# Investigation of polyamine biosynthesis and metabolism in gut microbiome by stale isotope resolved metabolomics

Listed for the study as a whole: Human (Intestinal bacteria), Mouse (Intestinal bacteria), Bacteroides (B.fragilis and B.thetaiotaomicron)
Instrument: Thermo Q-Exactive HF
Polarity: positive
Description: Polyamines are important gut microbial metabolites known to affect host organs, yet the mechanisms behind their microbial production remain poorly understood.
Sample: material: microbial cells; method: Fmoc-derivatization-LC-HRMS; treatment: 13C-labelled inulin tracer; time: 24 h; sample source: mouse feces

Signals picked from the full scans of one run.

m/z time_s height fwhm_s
389.1885 427 1.3e6 5
275.2577 427 5.3e5 291
114.0914 428 3.0e6 7
484.2070 428 1.5e6 6
148.0424 428 9.1e5 6
130.1187 428 6.6e5 3
393.0839 428 8.6e5 6
130.1543 428 1.9e6 10
249.0492 428 7.7e5 6
149.0595 428 7.4e5 7
81.0704 429 2.1e6 2
400.1859 429 3.5e6 7
137.0546 429 2.0e6 2
484.7140 429 8.1e5 5
356.1123 429 2.5e6 6
149.0595 429 7.3e5 3
130.1988 429 6.8e5 3
130.1224 429 6.5e5 5
130.1182 430 6.0e5 1
114.0915 430 2.8e6 3
116.0342 430 6.1e5 7
137.0546 430 2.2e6 4
359.1222 430 1.5e6 6
968.4201 430 7.9e5 6
81.0704 431 2.5e6 1
413.1975 431 1.5e6 5
181.0444 431 9.1e5 6
130.1192 431 6.7e5 3
136.0214 431 1.8e6 9
357.1157 431 7.0e5 7
123.1169 431 6.8e5 55
419.1569 431 6.3e5 5
433.1727 431 5.2e5 6
134.0446 431 3.4e6 4
434.2067 431 2.9e6 5
411.1907 431 2.5e6 5
397.1751 431 1.9e6 9
178.0344 431 1.4e6 7
102.0552 431 1.1e6 7
375.1447 431 1.1e6 7
316.2841 431 7.0e5 7
421.1637 431 7.0e5 5
358.1188 431 6.0e5 6
399.1818 432 2.2e6 5
203.0934 432 7.3e5 5
373.1380 432 1.7e6 7
178.0774 432 1.6e6 7
115.1118 432 1.2e6 7
201.0866 432 6.1e5 5
326.1381 432 2.7e6 6
84.0449 432 2.1e6 6
101.0964 432 1.7e6 8
152.0736 432 1.4e6 6
151.0703 432 1.1e6 5
134.0631 432 1.1e6 5
174.0395 432 7.2e5 7
354.1806 432 6.4e5 6
387.1543 433 1.8e6 6
133.0598 433 8.1e5 5
149.0595 433 7.6e5 3
459.1213 433 2.7e6 6
81.0704 433 2.2e6 2
374.1412 433 1.6e6 6
369.1438 433 1.3e6 6
241.1330 433 1.1e6 7
281.0409 433 9.6e5 6
135.0665 433 6.1e5 6
286.2735 433 1.3e6 6
118.0652 433 9.3e5 3
408.0839 433 7.4e5 7
153.0770 433 7.2e5 7
266.1171 434 1.0e6 5
415.1856 434 1.1e6 7
85.0653 434 1.0e6 13
237.0535 434 9.6e5 6
481.1033 434 6.5e5 5
191.0852 434 5.3e5 8
87.0445 434 3.3e6 5
114.0915 434 2.8e6 3
896.4172 434 1.1e6 6
151.0703 434 7.3e5 2
130.1224 434 7.3e5 3
919.4023 434 5.3e5 6
416.1544 435 1.5e6 6
115.1118 435 1.1e6 4
448.7124 435 6.6e5 6
130.1544 436 1.9e6 7
195.0802 436 1.3e6 7
918.3990 436 9.0e5 6
897.4204 436 6.4e5 6
491.0934 436 6.4e5 8
87.0445 437 3.6e6 3
214.2525 437 5.1e5 8
505.1091 437 1.7e6 7
139.1115 437 1.6e6 12
525.2337 437 1.3e6 6
130.1548 438 2.1e6 4
304.2841 438 2.1e6 6
130.1180 438 5.9e5 2
247.0878 438 8.7e5 6
114.0915 438 3.2e6 4
104.0497 438 2.6e6 3
81.0704 438 2.3e6 2
101.0964 438 1.6e6 4
130.1976 438 5.6e5 2
205.1431 439 3.0e6 21
130.1197 439 7.1e5 3
130.1540 439 2.3e6 9
569.2597 439 7.0e5 8
101.0964 440 1.5e6 3
79.0548 440 1.8e6 23
131.1560 440 1.0e6 3
316.2841 440 1.3e6 5
115.1119 440 1.1e6 4
167.1064 440 9.5e5 6
108.0527 441 1.0e6 28
121.1012 441 9.1e5 22
193.0646 441 8.6e5 6
130.1989 441 7.0e5 4
81.0704 441 2.4e6 2
136.0214 441 1.9e6 4
149.0959 441 9.9e5 8
130.1182 441 6.5e5 2
130.1226 441 6.3e5 9
98.5123 441 5.7e5 9
114.0915 442 3.0e6 2
80.0500 442 1.4e6 13
104.0497 442 3.5e6 2
286.2736 442 1.7e6 5
139.1116 442 1.6e6 4
150.0265 443 1.2e6 74
163.0751 443 1.0e6 6
343.2949 443 5.5e5 6
114.0915 443 3.2e6 1
136.0214 443 2.0e6 2
397.1752 443 1.5e6 5
208.1693 443 1.1e6 6
521.0864 443 8.7e5 15
101.0964 444 1.7e6 4
226.1798 444 1.4e6 6
91.0394 444 1.7e6 13
270.2536 444 5.5e5 5
180.1744 444 2.8e6 6
104.0497 445 2.5e6 4
130.1999 445 5.7e5 4
448.2224 445 2.3e6 6
364.1148 445 1.6e6 7
388.1206 445 6.5e5 6
164.0551 446 3.1e6 7
298.1433 446 1.4e6 6
102.0552 446 1.1e6 7
130.1216 446 5.7e5 2
387.1907 446 6.6e5 6
433.1727 446 1.2e6 5
215.1023 447 1.2e6 5
192.1380 447 3.7e6 7
130.1544 447 2.1e6 8
435.1793 447 1.3e6 5
189.1231 447 9.9e5 6
456.2487 447 9.6e5 6
191.1298 447 8.5e5 5
130.1984 447 7.1e5 2
131.1648 447 6.2e5 2
128.0705 447 5.7e5 7
79.0548 448 1.9e6 8
217.1091 448 1.1e6 6
266.1171 448 1.1e6 6
458.2553 448 9.7e5 6
136.0214 448 1.9e6 5
88.1125 448 1.9e6 30
672.2992 448 8.1e5 6
102.0916 448 8.1e5 61
130.1184 448 7.8e5 2
339.1697 448 5.6e5 5
153.1272 449 3.4e6 179
650.3172 449 1.6e6 6
114.0915 449 3.2e6 6
81.0704 449 2.4e6 2
284.1276 449 1.5e6 6
229.1987 449 1.3e6 11
130.1201 449 7.3e5 2
106.0501 450 7.2e5 5
395.1594 450 1.2e6 7
272.2215 450 9.3e5 6
175.1479 450 8.9e5 9
130.1544 451 2.0e6 8
130.1987 451 6.9e5 4
209.0416 451 6.0e5 4
89.0601 451 3.7e6 5
114.0914 451 3.0e6 3
79.0548 451 1.9e6 3
116.0527 451 1.8e6 26
101.0963 451 1.5e6 2
383.1593 451 6.2e5 5
136.0213 451 1.8e6 2
80.0500 451 1.5e6 33
131.1565 452 8.9e5 1
193.1584 452 1.2e6 10
211.1689 452 7.3e5 11
130.1188 452 7.0e5 4
89.0601 453 3.7e6 1
79.0548 453 1.8e6 2
382.2118 453 5.6e5 3
130.1541 454 2.1e6 8
78.0191 454 1.7e6 1
130.1653 454 1.5e6 5
359.1359 454 9.8e5 2
130.1663 454 8.9e5 2
109.1014 454 7.0e5 137
438.0976 454 6.9e5 5
114.0915 455 3.1e6 10
159.0762 455 5.3e5 6
298.1067 455 1.1e6 4
101.0235 455 9.5e5 1
118.0863 455 7.9e5 7
76.0399 455 5.2e5 3
315.1333 455 9.7e5 5
120.0291 456 8.6e5 4
542.1947 456 7.5e5 4
179.1478 456 5.9e5 2
194.0478 456 3.0e6 6
302.3048 456 2.5e6 6
101.0964 456 1.7e6 15
177.0214 456 8.7e5 5
179.0697 456 6.5e5 2
101.0236 456 2.6e6 2
81.0704 456 2.6e6 14
115.1118 456 1.3e6 74
346.3307 456 1.2e6 5
136.0214 457 2.0e6 17
179.0719 457 1.7e6 9
131.1647 457 1.2e6 13
373.1191 457 1.1e6 7
448.2222 457 1.1e6 4
178.0262 457 6.2e5 2
159.1037 458 3.5e6 5
180.0965 458 1.2e6 2
143.1065 458 7.5e5 2
130.1992 458 6.6e5 2
387.1542 458 2.8e6 10
258.2787 458 1.9e6 7
91.9868 458 1.5e6 2
115.0867 458 1.2e6 7
295.2871 458 6.8e5 3
133.1244 458 6.7e5 3
195.0800 459 2.7e6 8
102.1280 459 2.6e6 62
180.1010 459 9.9e5 3
728.2435 459 3.4e6 7
165.0696 459 2.6e6 8
257.0995 459 1.8e6 7
177.0699 459 1.5e6 8
127.1117 459 1.1e6 4
167.0852 459 7.3e5 5
294.1120 460 2.5e6 6
157.0970 460 2.4e6 6
160.0238 460 1.2e6 8
178.8206 460 7.5e5 1
179.3515 460 6.8e5 4
89.0272 460 6.3e5 8
409.1748 460 6.0e5 5
713.2232 460 1.8e6 5
176.0616 460 1.2e6 5
79.0224 460 6.1e5 5
447.3463 460 1.1e6 5
611.2013 460 1.0e6 5
130.1226 460 7.7e5 3
151.0533 461 6.7e5 2
483.2312 461 6.3e5 4
313.1257 461 3.1e6 10
356.0890 461 2.1e6 8
179.0219 461 3.0e6 5
179.1474 461 1.7e6 1
195.0996 461 9.4e5 6
448.3491 462 5.5e5 1
181.0643 462 3.6e6 5
482.2280 462 1.7e6 8
468.2123 462 1.6e6 9
118.0652 462 1.2e6 4
179.1500 462 2.5e6 4
117.0376 462 1.4e6 8
552.6385 462 1.1e6 5
152.0614 462 8.3e5 2
108.0527 463 1.1e6 28
83.0860 463 6.4e5 14
179.0610 463 6.4e5 4
179.1132 463 6.1e5 4
301.0581 463 6.0e5 1
445.1594 463 5.8e5 3
317.3239 463 5.4e5 3
180.1014 463 1.8e6 5
179.0190 463 1.3e6 4
450.2379 463 1.2e6 5
91.9868 463 7.5e5 3
125.0961 463 6.8e5 2
556.2645 463 6.4e5 2
153.0908 463 5.8e5 7
403.1759 464 5.9e5 2
171.1014 464 1.0e6 7
355.2107 464 7.7e5 6
189.1120 464 6.8e5 5
130.1538 464 2.0e6 5
207.1225 465 1.4e6 7
143.1065 465 6.8e5 2
225.0600 465 6.0e5 16
85.0653 465 1.2e6 39
380.0996 465 8.6e5 7
224.0624 465 7.9e5 15
130.1985 465 7.1e5 6
113.0962 465 6.1e5 10
104.0497 465 2.8e6 9
179.0787 465 2.7e6 2
102.0916 465 8.5e5 54
133.1010 465 6.0e5 6
159.1571 466 3.4e6 6
391.2835 466 1.3e6 54
131.1648 466 7.8e5 7
111.0806 466 5.8e5 13
209.0958 466 2.1e6 5
90.0554 466 1.9e6 6
588.1637 466 7.1e5 5
733.1990 466 1.4e6 7
130.1541 467 1.9e6 4
253.0855 467 9.6e5 6
114.0915 468 2.9e6 6
88.1125 468 2.1e6 14
131.1560 468 1.2e6 9
97.1015 468 5.5e5 51
114.0915 469 3.0e6 2
130.1541 469 2.4e6 7
214.0892 469 1.6e6 463
159.0649 469 8.8e5 55
145.1221 469 5.7e5 16
88.1125 469 2.0e6 3
130.1988 469 7.8e5 5
425.2064 470 9.6e5 5
130.1670 471 5.6e5 8
98.5123 471 5.6e5 7
114.0915 471 3.2e6 2
494.2278 471 1.1e6 6
427.2131 471 6.8e5 5
225.1958 471 5.5e5 7
81.0704 471 2.2e6 2
149.9773 471 7.5e5 49
428.2166 471 5.3e5 5
109.1014 472 7.1e5 49
435.1908 472 2.7e6 7
113.9638 472 5.2e5 10
272.2942 473 1.2e6 7
131.1648 473 7.9e5 4
298.1433 473 7.0e5 5
130.1543 473 2.2e6 8
275.2578 473 5.6e5 15
272.1852 474 3.5e6 6
89.0601 474 3.4e6 2
114.0915 474 3.1e6 2
195.1377 474 2.4e6 6
300.2164 474 1.7e6 5
436.1943 474 8.5e5 7
172.1693 474 3.4e6 6
130.1190 474 8.0e5 6
420.0926 474 6.6e5 6
277.1405 474 5.8e5 4
130.1224 475 7.1e5 14
151.1479 475 6.8e5 7
114.0915 475 3.0e6 10
326.1381 475 1.8e6 7
104.0708 475 6.9e5 6
148.0602 475 6.0e5 6
373.0975 475 5.4e5 10
348.1199 476 2.9e6 4
130.1544 476 2.2e6 7
457.1727 476 9.6e5 4
441.2013 476 9.0e5 6
179.0225 476 8.1e5 4
149.0447 477 7.0e5 50
240.1014 477 3.7e6 5
257.1279 477 3.1e6 5
130.1540 477 2.3e6 10
180.0799 477 8.7e5 3
130.1989 477 7.9e5 7
111.1170 477 5.3e5 7
180.0804 478 8.5e5 7
479.1959 478 6.7e5 4
123.0441 478 1.4e6 7
147.0439 478 8.0e5 6
137.0596 478 7.4e5 49
375.1769 478 5.1e5 4
134.0446 479 3.4e6 2
165.0545 479 3.0e6 5
397.1751 479 2.8e6 5
426.1305 479 1.7e6 6
419.1569 479 1.6e6 5
373.3029 479 1.4e6 9
131.1560 479 1.3e6 12
421.1751 479 8.9e5 5
119.0493 479 9.6e5 5
191.0851 479 8.8e5 6
165.0910 479 7.6e5 5
360.1588 479 6.4e5 5
